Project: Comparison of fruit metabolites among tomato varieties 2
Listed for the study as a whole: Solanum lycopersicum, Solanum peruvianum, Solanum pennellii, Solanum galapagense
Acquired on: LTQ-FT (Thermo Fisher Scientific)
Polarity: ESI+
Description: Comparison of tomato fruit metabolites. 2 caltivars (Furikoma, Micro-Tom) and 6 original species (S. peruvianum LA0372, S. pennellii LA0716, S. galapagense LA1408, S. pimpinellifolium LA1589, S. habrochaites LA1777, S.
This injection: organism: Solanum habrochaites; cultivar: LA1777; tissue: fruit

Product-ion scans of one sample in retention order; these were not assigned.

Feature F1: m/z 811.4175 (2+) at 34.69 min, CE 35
strong (>30%): 736.7765 680.2247 737.4490
medium (5-30%): 788.4561 1165.5327 680.9697 666.2244 793.6205 722.7369 1222.5164 1164.5277 1066.5237 1166.5195 728.0679

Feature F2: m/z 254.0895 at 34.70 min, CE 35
strong (>30%): 150.9802 152.0984 238.9812
medium (5-30%): 130.1071 129.1329 226.0640 198.2214 152.9602
weak (<5%): 179.8216 156.9896 106.0238 186.1148 244.7299 168.1317

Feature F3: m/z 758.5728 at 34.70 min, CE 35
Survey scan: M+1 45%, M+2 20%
strong (>30%): 573.3284 496.4798 575.4529 502.3989
medium (5-30%): 719.4731 596.2517 415.0034 433.1517 522.7332 479.6676 541.0271 249.2390 632.6328 520.5990

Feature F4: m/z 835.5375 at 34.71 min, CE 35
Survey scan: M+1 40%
strong (>30%): 802.8423 752.9461 696.3256 794.5584 803.5501
medium (5-30%): 817.3016 826.1157 697.0161 682.1741 793.8171 738.7067 743.9590 753.9231 687.7678

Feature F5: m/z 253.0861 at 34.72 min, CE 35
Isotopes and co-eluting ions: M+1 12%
strong (>30%): 151.0165
medium (5-30%): 238.0004 129.0111 235.2186 239.1417 225.1597
weak (<5%): 185.1185 151.9718 157.0754 147.1780 211.2208

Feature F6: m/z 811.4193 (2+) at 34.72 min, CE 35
strong (>30%): 736.8019 680.3447
medium (5-30%): 737.5189 788.4327 666.3618 1165.5181 722.9249 793.7058 1222.5996 1164.5415 681.5132 1066.4482 727.9716 1166.4858

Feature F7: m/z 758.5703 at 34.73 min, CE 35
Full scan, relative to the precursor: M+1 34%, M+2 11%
strong (>30%): 573.5161 496.3692 553.7737 478.4567
medium (5-30%): 728.5645 502.4592 501.7245 668.6080 660.0779 462.1958 575.7197 740.8748 503.0632 700.7175

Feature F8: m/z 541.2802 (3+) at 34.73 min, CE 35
strong (>30%): 736.5060
medium (5-30%): 491.3127 509.6837 525.6381
weak (<5%): 737.3948 679.7164 497.7181 680.3657 481.9453 456.2651 404.8184 808.2855 498.4376

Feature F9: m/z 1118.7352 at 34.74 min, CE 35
strong (>30%): 625.5697 609.7760 1060.0193
medium (5-30%): 1101.0986 984.3035 953.5221 1099.9989 783.3329 630.2880 665.9146

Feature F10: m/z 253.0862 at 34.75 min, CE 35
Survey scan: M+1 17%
strong (>30%): 151.0048
medium (5-30%): 238.1628 225.2733 238.9982
weak (<5%): 194.0385 197.0991 182.1019 183.1226 234.9507 211.1714 208.1730 153.1253 226.0750 154.1491

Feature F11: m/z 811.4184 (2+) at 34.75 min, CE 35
strong (>30%): 736.7739 680.2825 737.4784 788.4877
medium (5-30%): 1165.5371 666.3557 681.0920 1164.6226 722.8835 1222.5227 1166.4814 728.0577 1065.4130 1066.4897

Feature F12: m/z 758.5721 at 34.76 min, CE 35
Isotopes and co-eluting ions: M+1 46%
strong (>30%): 573.4131 502.2538 478.4597 496.4081 740.4058
medium (5-30%): 526.1566 281.0419 589.4304 617.7323 736.8610 585.0603 565.8538 714.5856 666.5609

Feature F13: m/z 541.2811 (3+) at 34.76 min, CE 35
strong (>30%): 736.2800 736.9324
medium (5-30%): 491.2845 509.6287 525.7739 497.9116 680.0027
weak (<5%): 482.0676 456.1788 529.2734 404.7542 582.6249 808.3782 524.7722

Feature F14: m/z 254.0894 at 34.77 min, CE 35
strong (>30%): 151.0817 152.0732
medium (5-30%): 239.0220 225.9817 180.1643 153.0040 130.0032 185.1920 236.1837 208.0717 198.1163 245.2767
weak (<5%): 211.0426 104.0075

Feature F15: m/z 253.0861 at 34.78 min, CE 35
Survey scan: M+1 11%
strong (>30%): 151.0553
medium (5-30%): 238.1610 225.0439 129.0836 239.0754
weak (<5%): 235.2216 169.0265 179.0117 197.1245 152.0530 126.9840 138.8776

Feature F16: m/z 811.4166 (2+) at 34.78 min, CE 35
strong (>30%): 736.7734 680.2439 737.4798
medium (5-30%): 788.4872 1165.5775 666.1735 722.7818 680.9467 1222.4508 1066.4751 1164.4510 793.6616 728.0400 1166.4849

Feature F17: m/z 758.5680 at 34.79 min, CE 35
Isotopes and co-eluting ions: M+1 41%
strong (>30%): 573.3948 496.2694 744.2673 502.3760 554.0560 552.0773 575.5660 617.5350 520.4460
medium (5-30%): 584.4529 526.2005 706.3820 557.7588 596.3340

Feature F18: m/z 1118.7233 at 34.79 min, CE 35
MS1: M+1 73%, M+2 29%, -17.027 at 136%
strong (>30%): 1072.7889 956.9319 793.6269
medium (5-30%): 787.3700 1038.0337 890.4474 666.4875 682.5841 738.8212

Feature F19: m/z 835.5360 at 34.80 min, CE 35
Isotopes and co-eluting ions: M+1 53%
strong (>30%): 802.7737 696.4384 752.6345 794.3539 803.5004 817.5715 753.3240
medium (5-30%): 739.0031 682.3107 697.3176 825.5042 812.2448 754.0768 810.9755

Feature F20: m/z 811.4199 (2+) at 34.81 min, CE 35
strong (>30%): 736.7686 680.3688 737.4604
medium (5-30%): 1165.5042 788.5432 666.5290 722.7819 793.4755 1164.4691 1066.5024 1222.5457 723.4676
weak (<5%): 728.5338 1166.5837

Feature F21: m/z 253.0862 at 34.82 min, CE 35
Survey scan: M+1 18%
strong (>30%): 151.1451
medium (5-30%): 235.1565 238.1454 129.1246 225.1380 179.2087 207.2426 197.0925
weak (<5%): 167.0179 188.1874 165.1307 156.9494 133.1164 239.0522

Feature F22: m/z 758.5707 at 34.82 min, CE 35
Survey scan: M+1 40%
strong (>30%): 573.5421 496.2590 502.4359 478.5253
medium (5-30%): 740.1754 467.2442 667.3706 563.4229 713.0359 281.0668 708.6096 666.6538 522.6038 722.4280

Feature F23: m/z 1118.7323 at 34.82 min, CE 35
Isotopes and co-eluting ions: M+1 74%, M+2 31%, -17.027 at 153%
strong (>30%): 1100.8396 1004.8422 664.4070 373.3869
medium (5-30%): 1081.9099 817.4584 510.3190 1060.4918 362.1559 794.8755

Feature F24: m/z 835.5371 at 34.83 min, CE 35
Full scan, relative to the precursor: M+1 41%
strong (>30%): 802.9828 696.3245 794.3370 753.0839
medium (5-30%): 752.4623 739.0550 817.4268 472.0996 795.3780 683.0213 812.9171 780.3712
weak (<5%): 826.4920 682.2907

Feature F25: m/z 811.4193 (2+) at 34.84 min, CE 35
strong (>30%): 736.6999 680.2265 737.4483
medium (5-30%): 681.0254 1165.5369 788.3176 666.5364 722.6965 1164.5438 1066.4510 1222.5359 789.0199 1166.5160 793.5699

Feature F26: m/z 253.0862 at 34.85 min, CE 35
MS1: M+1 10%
strong (>30%): 151.1253
medium (5-30%): 238.1263 225.1277 197.0880 129.0553 239.2656 206.9622 235.2795
weak (<5%): 185.1411 168.9814 152.1239 167.1494 193.2467 103.1366

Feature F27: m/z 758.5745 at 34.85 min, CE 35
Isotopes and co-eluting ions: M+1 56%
strong (>30%): 502.4482 496.4180 281.0956
medium (5-30%): 478.3666 573.3782 695.8674 740.4011 712.2822 617.7241 644.4633 512.5379 415.1824 661.8129 727.4512

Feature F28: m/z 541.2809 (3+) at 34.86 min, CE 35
strong (>30%): 736.5071
medium (5-30%): 491.3603 509.7035 680.0671 525.6320 497.9136
weak (<5%): 582.8566 737.4431 626.3148 482.0875 456.2564 808.4257

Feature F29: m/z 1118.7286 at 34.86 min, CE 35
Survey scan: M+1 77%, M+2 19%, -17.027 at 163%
strong (>30%): 1100.3536 829.4247
medium (5-30%): 1082.0989 776.7671 667.8256 610.5457 862.3519 563.4682

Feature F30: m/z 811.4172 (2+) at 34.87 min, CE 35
strong (>30%): 736.9308 680.5263
medium (5-30%): 788.4438 1165.4817 722.9984 666.2290 793.5721 679.7649 1222.5701 1164.5807 737.9219
weak (<5%): 1066.5088 1065.4886 1166.5859

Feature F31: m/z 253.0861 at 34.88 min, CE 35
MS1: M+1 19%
strong (>30%): 151.0661
medium (5-30%): 238.1113 235.1619 152.1098 179.0201 129.0314 185.2235 197.1894
weak (<5%): 211.1921 239.1908 217.0852 155.1127 95.0849 183.2228

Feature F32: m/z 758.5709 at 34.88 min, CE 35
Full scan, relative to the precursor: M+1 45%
strong (>30%): 496.3898 502.2630 478.3488 749.2363 573.3141 515.3588
medium (5-30%): 501.0502 740.6135 583.3612 312.8401 364.1763 324.8841 723.0649 560.6643

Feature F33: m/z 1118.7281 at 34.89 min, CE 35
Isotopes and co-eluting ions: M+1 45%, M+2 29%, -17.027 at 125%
strong (>30%): 1100.8142 1101.8322 798.2426 946.1412
medium (5-30%): 985.5712 956.5797 1090.3108 592.2711

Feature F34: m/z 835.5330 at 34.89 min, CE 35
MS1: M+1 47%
strong (>30%): 802.9993 752.7425 696.2243 794.2079 817.4135
medium (5-30%): 753.4184 795.0142 826.3298 681.8243 743.9239 739.0289 803.8476 744.8608 472.3517

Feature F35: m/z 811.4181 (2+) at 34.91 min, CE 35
strong (>30%): 737.1580 680.2735
medium (5-30%): 788.5485 736.4240 1165.5389 722.9830 666.1857 681.0388 1164.5332 1222.5205 793.6281 1066.4177 728.2139 1166.5189

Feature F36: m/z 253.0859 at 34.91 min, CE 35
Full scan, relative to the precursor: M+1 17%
strong (>30%): 151.0950
medium (5-30%): 235.0977 238.1793 129.1092 179.1675 152.1281
weak (<5%): 225.1046 212.0925 239.2433 207.1696 169.0400 171.1153 185.2359 127.0806

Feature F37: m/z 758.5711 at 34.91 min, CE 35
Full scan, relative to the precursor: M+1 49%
strong (>30%): 740.4396 573.4645 502.3135 496.2836 666.7713
medium (5-30%): 280.9466 660.2484 299.0977 294.8020 541.2906 596.3086 668.2737 699.3394 712.3120

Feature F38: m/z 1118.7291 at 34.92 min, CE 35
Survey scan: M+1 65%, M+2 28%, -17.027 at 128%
strong (>30%): 1082.4136 944.8062 1100.8989 472.3680 1086.3417 925.3240
medium (5-30%): 682.1048 922.7977 705.6047 982.3115 935.6528

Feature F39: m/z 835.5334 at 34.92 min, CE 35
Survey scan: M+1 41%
strong (>30%): 802.8084 752.6850 696.2582 794.2680 803.4527 753.4311 817.4229
medium (5-30%): 739.0421 794.9104 825.5595 744.4360 682.2488 696.9752 826.3804

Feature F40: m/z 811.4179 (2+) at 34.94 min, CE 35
strong (>30%): 736.9221 680.2398
medium (5-30%): 788.5412 680.9712 1165.5391 666.1961 722.7733 1222.5315 1066.4504 1164.5361 793.6523 737.8292 1166.5256
weak (<5%): 728.1570

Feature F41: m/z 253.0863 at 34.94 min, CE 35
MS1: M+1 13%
strong (>30%): 151.0509
medium (5-30%): 238.1677 225.2762 235.0844 129.1682 197.0240 185.2191 151.9221
weak (<5%): 208.1861 108.8575 146.8751 206.9963 211.1908 169.1961

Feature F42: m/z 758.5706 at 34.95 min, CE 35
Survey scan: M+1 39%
strong (>30%): 496.0353 573.3839 502.4401 617.3824 478.1099
medium (5-30%): 562.1664 322.1747 724.0316 740.0021 546.5972 620.7112 548.3646 575.5422 714.6171

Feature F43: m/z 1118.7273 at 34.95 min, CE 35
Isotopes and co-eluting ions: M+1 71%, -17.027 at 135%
strong (>30%): 610.3307 771.4368 1032.5188 501.0496 1101.7124 795.3897 609.3098 682.4042 808.0223
medium (5-30%): 1100.5730 644.9214

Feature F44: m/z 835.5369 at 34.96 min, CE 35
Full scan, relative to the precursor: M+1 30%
strong (>30%): 802.8860 752.7354 696.2790 794.1772 803.5482 817.5307
medium (5-30%): 753.4382 795.0479 739.1276 697.0555 825.8768 682.3165 826.6131 818.6683

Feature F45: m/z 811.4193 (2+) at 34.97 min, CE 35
strong (>30%): 736.8171 680.2658
medium (5-30%): 737.5319 788.5331 1165.5009 722.7876 681.0817 666.5128 1164.6094 1066.4733 1222.5157 1065.4211 794.0349
weak (<5%): 1166.5845

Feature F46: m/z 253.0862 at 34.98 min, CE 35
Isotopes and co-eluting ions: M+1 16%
strong (>30%): 151.0968
medium (5-30%): 238.1463 235.1100 129.1540 225.2291 197.1395 152.0172 211.1398 208.2408
weak (<5%): 167.2026 179.1453 216.8396 180.9628 207.0734

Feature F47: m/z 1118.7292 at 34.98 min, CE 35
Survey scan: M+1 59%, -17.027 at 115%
strong (>30%): 487.1791 576.3243 501.3936 1082.5470 1055.2349 604.5304 436.2666
medium (5-30%): 649.0407 953.8822 430.3403

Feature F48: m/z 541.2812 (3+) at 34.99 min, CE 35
strong (>30%): 736.5149
medium (5-30%): 491.3499 509.6078
weak (<5%): 525.7121 497.8612 680.0317 737.4364 582.7259 482.0357 456.1221 626.2217 404.9389

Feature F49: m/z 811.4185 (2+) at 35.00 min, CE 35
strong (>30%): 736.7742 680.3607 737.4600
medium (5-30%): 666.3737 788.4900 1165.5222 722.9488 1164.6067 1166.5046 1066.4851 728.3538 1222.4728 793.9226
weak (<5%): 793.2603

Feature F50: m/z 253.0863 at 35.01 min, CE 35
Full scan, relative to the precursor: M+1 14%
strong (>30%): 151.0888
medium (5-30%): 235.2007 225.1823 238.1040 128.9908
weak (<5%): 197.1292 207.1536 167.1088 127.0541 199.0821 152.0011 239.0608 122.9056 171.1321

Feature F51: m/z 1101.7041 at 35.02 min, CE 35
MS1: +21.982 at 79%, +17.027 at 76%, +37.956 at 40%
strong (>30%): 666.3040 665.2375 1084.5693 1044.3038
medium (5-30%): 648.3030 647.2605 486.2723 485.3005 892.5106 607.3081 989.2885 893.2833 971.3772 608.3407

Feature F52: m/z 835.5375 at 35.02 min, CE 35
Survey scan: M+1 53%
strong (>30%): 802.7870 752.8366 803.5313 794.1486 696.4619
medium (5-30%): 817.1782 795.1054 682.2827 739.0764 754.0225 818.1329 695.7405 683.0494 673.1868

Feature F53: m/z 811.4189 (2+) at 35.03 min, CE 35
strong (>30%): 736.7598 680.2139
medium (5-30%): 737.4976 788.5049 1165.5233 666.1625 722.7365 1164.5154 681.0177 793.2697 1066.4567 794.1033 1222.4878 787.8965

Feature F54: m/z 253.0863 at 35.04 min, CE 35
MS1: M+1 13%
strong (>30%): 151.0610 235.1544
medium (5-30%): 238.1708 129.1548 197.2467 225.1781 181.9891 207.0578
weak (<5%): 226.1536 167.1762 217.1107 107.0974 179.0917 210.1378

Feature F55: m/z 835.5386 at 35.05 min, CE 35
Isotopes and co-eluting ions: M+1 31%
strong (>30%): 802.9687 752.7143 794.2959 696.1920
medium (5-30%): 817.2585 697.0309 753.6308 682.3038 738.9470 825.8851 744.1426 803.9067
weak (<5%): 472.3210 795.0170

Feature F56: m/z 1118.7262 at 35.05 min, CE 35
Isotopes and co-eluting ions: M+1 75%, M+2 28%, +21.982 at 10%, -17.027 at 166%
strong (>30%): 988.4238 921.2633 1075.0623 1045.0596 1082.6362

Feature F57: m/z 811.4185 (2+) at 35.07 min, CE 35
strong (>30%): 736.7216 680.3033 737.4747
medium (5-30%): 788.4964 1165.5093 666.2133 793.6272 722.7936 1164.5642 1222.5415 667.0098 1066.4851 1166.4944 995.3334

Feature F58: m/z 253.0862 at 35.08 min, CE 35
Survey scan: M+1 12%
strong (>30%): 151.1380 235.1873
medium (5-30%): 238.0915 225.1534 129.0975 121.1638 152.1430 167.1267 207.0029 179.1294 239.0986
weak (<5%): 211.1588 197.2111 226.1367

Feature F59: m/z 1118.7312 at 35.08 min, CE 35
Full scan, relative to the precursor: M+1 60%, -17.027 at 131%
strong (>30%): 1081.7753 1082.7317 473.7596 1100.4829 421.3773 633.1943 809.2909 517.2344 1032.1171 611.2096

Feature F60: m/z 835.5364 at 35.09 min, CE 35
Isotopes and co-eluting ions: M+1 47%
strong (>30%): 802.7568 794.2600 752.8617 803.5436 696.3932
medium (5-30%): 817.9244 795.1091 817.0944 753.8519 752.1817 682.8560 681.9563 738.4557 821.2673
